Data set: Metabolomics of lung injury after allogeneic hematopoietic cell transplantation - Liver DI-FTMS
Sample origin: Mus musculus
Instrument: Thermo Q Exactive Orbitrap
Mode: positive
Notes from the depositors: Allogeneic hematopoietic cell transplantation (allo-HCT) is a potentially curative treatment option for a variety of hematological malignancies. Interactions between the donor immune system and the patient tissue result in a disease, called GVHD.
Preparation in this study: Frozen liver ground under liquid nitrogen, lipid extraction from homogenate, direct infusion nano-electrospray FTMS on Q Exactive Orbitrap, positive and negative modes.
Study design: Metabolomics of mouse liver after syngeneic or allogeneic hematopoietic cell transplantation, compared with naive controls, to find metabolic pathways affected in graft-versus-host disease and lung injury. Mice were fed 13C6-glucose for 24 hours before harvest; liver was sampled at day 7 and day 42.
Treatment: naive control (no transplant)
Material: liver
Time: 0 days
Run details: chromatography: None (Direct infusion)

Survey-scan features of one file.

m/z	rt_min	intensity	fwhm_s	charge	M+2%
762.592	2.75	2.1e6	355	-	-
819.631	2.75	1.3e6	134	1	-
797.637	2.75	9.4e5	86	-	-
675.658	2.75	4.9e5	134	-	-
898.785	2.84	6.2e6	38	-	-
846.755	2.84	3.4e6	194	-	-
841.623	2.84	1.0e6	59	-	-
926.817	2.84	7.9e5	134	-	-
928.830	2.84	7.3e5	65	1	-
771.563	2.84	5.8e5	344	-	-
838.807	2.84	5.5e5	27	-	-
822.754	2.93	1.0e6	91	-	-
815.700	2.93	5.1e5	59	-	-
758.569	3.02	9.3e6	48	-	-
900.882	3.02	2.2e6	59	-	-
920.877	3.11	1.7e6	118	-	-
984.878	3.11	4.7e5	102	-	-
640.570	3.11	4.6e5	65	-	-
203.081	3.20	5.1e5	118	-	-
824.770	3.20	5.0e5	43	-	-
783.564	3.29	8.3e5	258	-	-
836.616	3.29	5.2e5	32	-	-
738.647	3.29	4.4e5	43	-	-
796.634	3.38	1.0e6	97	-	-
921.881	3.47	1.3e6	118	-	-
926.815	3.47	8.3e5	259	-	-
770.557	3.47	7.7e5	194	-	-
664.457	3.47	5.4e5	43	-	-
837.803	3.56	7.0e5	86	-	-
838.807	3.56	6.0e5	32	-	-
929.835	3.56	5.2e5	48	-	-
881.757	3.56	4.8e5	43	-	-
393.286	3.56	4.5e5	32	-	-
899.878	3.65	3.2e6	145	-	-
173.449	3.65	8.4e5	65	-	-
818.636	3.65	4.9e5	86	-	-
758.569	3.74	9.4e6	75	-	-
784.583	3.74	6.1e6	215	-	-
850.776	3.74	3.4e6	215	1	-
896.770	3.74	3.0e6	108	-	-
